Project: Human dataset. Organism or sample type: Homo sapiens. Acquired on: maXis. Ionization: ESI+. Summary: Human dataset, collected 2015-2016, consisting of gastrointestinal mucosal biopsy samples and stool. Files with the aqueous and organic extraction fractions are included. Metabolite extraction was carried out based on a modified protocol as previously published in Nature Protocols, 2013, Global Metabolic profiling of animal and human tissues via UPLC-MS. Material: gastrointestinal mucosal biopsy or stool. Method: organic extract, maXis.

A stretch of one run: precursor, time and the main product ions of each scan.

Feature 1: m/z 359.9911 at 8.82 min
341.211 100
298.192 72
257.152 53
311.163 39
342.213 34
299.198 31
201.088 25
246.934 21
327.194 17
255.178 16
283.172 16
297.190 15
210.115 15
293.111 15

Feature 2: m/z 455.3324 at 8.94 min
455.332 100
314.037 14
184.073 13
169.024 12
438.320 12
285.262 12
183.136 10
317.218 10
401.315 10
321.043 10
333.775 10
389.014 10
113.002 9
314.332 9

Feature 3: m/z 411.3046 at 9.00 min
411.306 100
353.174 23
339.216 22
162.076 17
270.116 17
104.109 16
157.020 15
325.173 15
178.998 15
313.199 14
115.965 14
159.045 14
239.024 14
133.069 14

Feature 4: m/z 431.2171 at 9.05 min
431.214 100
216.057 14
187.008 14
357.218 13
160.992 13
154.015 12
313.161 12
326.302 12
350.201 12
181.053 12
240.865 11
311.167 11
135.116 11
257.180 11

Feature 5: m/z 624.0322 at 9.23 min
622.029 100
540.004 14
477.987 5
558.015 4
475.992 3
393.969 3

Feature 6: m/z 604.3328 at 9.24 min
604.332 100
177.121 14
277.934 13
318.132 13
325.195 13
504.336 13
192.928 12
341.312 12
360.996 12
407.141 12
563.159 12
531.163 12
166.068 11
369.269 11

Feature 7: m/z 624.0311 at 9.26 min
622.029 100
540.005 12
477.988 6
558.014 4

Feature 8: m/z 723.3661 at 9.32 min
184.071 100
204.086 52
138.054 47
185.074 33
264.267 33
186.076 23
721.518 19
720.526 16
278.995 16
410.176 15
282.005 15
422.057 14
455.133 13
265.269 13

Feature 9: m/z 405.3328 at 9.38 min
405.332 100
339.219 21
321.207 17
184.070 13
264.270 13
403.314 12
150.083 10
250.177 10
357.228 9
229.914 9
276.887 9
147.115 9
190.013 9
251.172 8

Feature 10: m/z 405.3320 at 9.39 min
405.331 100
339.220 26
321.210 18
403.274 12
207.060 12
350.000 12
174.138 11
225.022 11
240.101 11
237.119 11
119.954 11
270.053 11
402.765 11
178.121 11

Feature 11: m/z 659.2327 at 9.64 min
659.232 100
639.261 3
637.249 3
640.264 2
391.134 2
583.198 1
338.007 1
545.115 1
127.984 1
394.065 1
301.270 1
184.060 1
337.000 1
393.057 1

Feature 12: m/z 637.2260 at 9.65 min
581.170 100
525.114 37
393.037 37
336.981 36
582.172 28
637.224 27
526.116 11
147.098 8
469.057 7
583.173 6
394.039 6
337.983 5
239.015 5

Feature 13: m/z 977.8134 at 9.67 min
659.203 100
660.206 39
637.222 18
661.207 10
638.225 8
581.170 8
582.171 3

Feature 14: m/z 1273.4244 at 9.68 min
637.217 100
581.162 38
638.219 34
582.164 11
639.221 6
525.106 3

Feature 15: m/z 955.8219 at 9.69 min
637.217 100
581.162 67
638.220 31
582.164 20
525.106 11
639.221 7
393.031 6
583.167 4

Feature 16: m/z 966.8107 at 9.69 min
637.215 100
659.194 100
581.160 61
660.197 34
638.218 33
582.163 20
639.221 11
661.202 10
525.107 9
393.029 6
583.166 4
526.110 3

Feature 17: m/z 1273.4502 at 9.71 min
637.229 100
581.174 41
638.231 34
582.176 11
639.233 7
525.117 4

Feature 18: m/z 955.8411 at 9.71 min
637.229 100
581.173 70
638.231 37
582.175 20
525.116 13
639.235 8
393.038 8
583.180 5
336.981 5
526.120 3

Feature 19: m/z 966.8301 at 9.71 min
659.208 100
637.229 84
581.171 71
660.209 36
638.231 32
582.177 19
525.115 14
639.232 12
661.211 9
393.036 6
583.176 5
526.121 4
640.241 3
336.981 3

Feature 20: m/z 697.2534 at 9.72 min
659.207 100
581.171 24
660.210 22
637.229 18
582.172 9
638.232 6
525.117 5
393.038 5
336.984 4

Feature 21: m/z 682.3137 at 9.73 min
582.206 100
581.202 48
638.261 40
637.258 31
147.106 31
583.206 31
525.141 29
393.060 23
337.994 23
639.262 22
394.064 18
526.151 15
527.157 13
336.995 13

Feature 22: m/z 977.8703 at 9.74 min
659.238 100
660.240 50
637.265 22
581.201 17
638.265 16
661.245 12
264.055 12
659.324 11
267.978 11
459.497 11
493.204 11
563.050 10
341.150 10
726.304 10

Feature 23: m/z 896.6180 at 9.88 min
554.508 100
572.516 64
555.507 53
282.276 39
573.520 31
536.498 24
300.284 18
184.071 17
264.266 16
574.522 12
283.277 10
572.587 10
537.498 10
344.274 8

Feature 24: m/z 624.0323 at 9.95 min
622.028 100
540.004 13
477.987 4
558.015 4
393.969 4

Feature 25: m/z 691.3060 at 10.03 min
691.306 100
184.069 8
635.248 5
653.315 5
475.283 5
484.186 4
494.692 4
137.988 4
351.249 4
670.004 4
249.033 4
185.074 4
640.167 4
368.171 4

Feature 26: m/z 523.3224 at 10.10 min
523.321 100
463.304 57
184.073 34
464.310 32
365.265 24
113.002 22
341.294 18
381.299 18
142.827 18
465.302 17
269.081 16
286.983 16
398.854 16
243.166 15

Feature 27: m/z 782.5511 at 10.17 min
184.069 100
146.978 15
782.551 11
599.489 8
723.477 8
577.504 5
724.480 3

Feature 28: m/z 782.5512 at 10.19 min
184.069 100
146.979 18
782.549 13
599.488 8
723.477 7
577.507 6
600.494 5
124.997 3
724.481 3

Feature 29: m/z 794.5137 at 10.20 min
184.069 100
611.452 57
735.442 32
612.455 24
736.448 20
794.513 12
613.465 11
185.074 9
146.979 8
606.539 7
605.538 4
734.494 4
737.451 4
792.569 3

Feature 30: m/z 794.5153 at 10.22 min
184.069 100
611.453 54
735.444 40
736.446 19
612.457 19
794.515 14
146.977 8
185.071 7
737.455 7
606.540 7
613.462 5
605.545 5
186.077 4
607.544 4

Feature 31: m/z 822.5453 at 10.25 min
184.070 100
639.482 20
185.072 12
806.551 9
822.545 9
124.995 9
820.552 9
763.475 8
265.250 8
637.470 8
640.490 8
282.271 7
158.969 6
638.469 6

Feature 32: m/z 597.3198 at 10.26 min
597.320 100
184.067 21
595.356 11
321.238 8
309.120 7
558.019 7
195.941 7
541.263 7
240.033 7
305.677 7
104.109 6
329.209 6
434.820 6
255.057 6

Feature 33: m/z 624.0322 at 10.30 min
622.028 100
540.005 15
477.987 6
558.014 6
475.992 4
393.968 4
624.032 3
455.985 3

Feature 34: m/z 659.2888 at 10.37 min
659.288 100
184.064 3
204.081 2
185.065 2
123.115 2
187.067 1
173.090 1
166.083 1
133.081 1
309.952 1
578.160 1
269.045 1
371.251 1
639.332 1

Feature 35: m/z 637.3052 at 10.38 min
353.169 100
637.307 67
581.240 51
165.023 36
525.178 24
582.243 19
297.109 19
298.108 14
239.067 14
229.085 12
241.048 12
152.036 12
301.120 12
337.007 12

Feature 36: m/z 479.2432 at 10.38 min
479.243 100
253.114 16
297.784 10
177.861 10
184.067 10
221.953 9
265.270 9
135.109 9
296.129 9
233.015 8
61.987 8
195.129 8
351.312 8
143.027 8

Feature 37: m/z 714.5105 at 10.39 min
262.239 100
516.449 29
263.241 28
250.239 26
184.063 25
534.458 23
280.249 20
696.503 16
517.456 16
518.459 13
272.243 10
504.453 10
264.252 9
535.462 9

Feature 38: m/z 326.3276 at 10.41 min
326.328 100
256.254 27
285.274 14
257.255 14
220.855 10
102.091 9
112.116 8
187.181 8
222.999 7
324.355 7
286.289 7
169.000 7
258.275 7
229.876 6

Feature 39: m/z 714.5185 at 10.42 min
262.241 100
184.065 57
250.241 28
675.292 26
264.256 23
534.463 20
263.245 14
516.455 14
518.468 12
676.289 11
280.252 10
504.458 9
696.505 8
517.458 8

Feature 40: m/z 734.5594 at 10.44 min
554.501 100
184.069 80
282.272 74
572.511 45
555.505 38
573.515 27
300.284 24
536.494 22
283.274 20
264.259 17
252.262 15
265.249 13
537.497 11
556.507 10

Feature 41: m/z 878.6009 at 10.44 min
264.263 100
536.490 49
184.068 46
518.483 34
265.265 19
537.489 19
282.272 19
252.263 18
506.483 16
519.482 10
698.542 9
520.493 8
860.579 7
124.998 7

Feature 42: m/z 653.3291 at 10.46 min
653.329 100
367.199 17
184.073 11
281.127 10
597.275 9
311.132 8
223.046 8
353.184 8
337.190 8
637.331 7
161.033 7
124.083 6
264.265 6
215.142 6

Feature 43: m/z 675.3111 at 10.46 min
675.312 100
184.072 19
140.065 7
210.114 6
166.098 5
407.180 5
170.004 5
619.256 5
312.198 4
367.195 4
283.048 4
368.205 4
352.815 4
261.028 4

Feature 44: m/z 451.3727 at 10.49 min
451.370 100
392.177 38
184.075 34
236.266 34
342.249 33
449.297 32
174.998 31
192.010 31
215.120 31
209.116 31
150.098 30
167.066 30
351.158 30
112.998 30

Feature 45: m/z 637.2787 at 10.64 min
637.278 100
449.130 27
581.217 13
450.131 6
271.193 6
147.109 6
239.035 4
184.066 3
451.136 3
582.224 3
272.194 3
283.096 3
351.152 2
215.133 2

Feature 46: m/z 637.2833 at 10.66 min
637.283 100
449.134 31
581.223 12
582.224 8
450.138 7
147.110 7
271.197 6
351.159 4
184.068 4
215.136 3
393.069 3
243.167 3
239.041 2
287.129 2

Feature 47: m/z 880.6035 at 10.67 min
538.499 100
556.511 79
184.066 71
539.503 47
557.511 29
284.285 20
266.274 18
272.249 14
540.508 11
520.491 11
282.103 9
521.502 7
302.294 7
305.970 6

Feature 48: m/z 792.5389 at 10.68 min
184.066 100
605.528 92
606.530 43
265.243 14
185.071 12
607.533 12
352.271 11
109.096 6
339.275 6
186.071 6
267.257 5
354.286 5
353.280 4
104.104 4

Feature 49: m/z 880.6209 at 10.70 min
538.511 100
556.521 58
539.514 40
184.070 35
557.526 19
284.291 11
272.253 10
266.281 9
285.290 9
540.518 8
520.503 8
558.522 7
305.974 6
267.283 5

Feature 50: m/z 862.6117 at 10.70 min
264.264 100
520.499 59
521.501 29
265.267 27
184.071 25
502.490 19
844.596 13
252.263 12
282.276 8
503.490 8
522.505 8
256.260 8
490.492 8
845.605 7

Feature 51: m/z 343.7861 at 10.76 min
184.072 100
264.266 82
124.999 35
185.078 17
265.270 10
257.265 7
96.078 7
256.265 6
123.123 5
145.102 5
128.003 5
186.997 4
250.266 4
48.925 4

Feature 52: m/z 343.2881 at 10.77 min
184.074 100
264.270 64
125.000 27
265.276 13
166.065 7
256.261 7
257.266 6
107.086 6
116.884 6
149.136 4
341.369 4
98.987 4
109.105 4
257.014 4

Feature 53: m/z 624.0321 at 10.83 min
622.028 100
540.004 15
477.987 6
558.014 5
393.970 4
475.993 3
624.034 3

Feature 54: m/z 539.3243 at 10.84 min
539.324 100
184.075 37
300.157 13
264.264 9
185.077 8
398.271 8
293.151 7
193.047 7
121.104 7
370.238 7
537.256 7
363.069 7
371.245 7
294.150 7

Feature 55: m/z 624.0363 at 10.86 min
622.033 100
540.009 14
477.992 6
558.020 4

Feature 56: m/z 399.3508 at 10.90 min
184.073 100
115.965 19
264.269 16
377.003 16
254.933 13
125.002 13
180.032 11
265.276 11
353.964 10
292.992 10
166.012 9
133.973 9
155.000 9
119.958 9

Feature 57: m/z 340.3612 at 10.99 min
284.295 100
340.363 76
338.345 40
264.270 34
102.090 22
144.139 22
184.075 21
296.152 19
153.981 14
323.067 13
301.133 11
338.277 11
170.156 11
158.152 10

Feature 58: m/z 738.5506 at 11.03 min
738.554 100
184.074 30
185.077 11
597.491 5
391.220 4
598.501 3
736.593 3
163.023 3
681.480 3
484.317 3
142.031 3
506.371 3
620.321 3
129.102 2

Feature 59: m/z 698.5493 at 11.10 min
264.265 100
184.070 54
518.486 43
622.023 40
506.487 24
252.266 21
265.270 17
520.493 13
519.487 10
266.282 9
282.274 9
272.253 8
442.244 8
218.981 8

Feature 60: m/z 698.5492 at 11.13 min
264.265 100
184.071 68
252.264 31
622.024 28
282.277 19
272.254 17
265.267 15
623.026 15
536.492 14
518.492 13
622.133 13
698.555 12
253.276 12
507.482 12
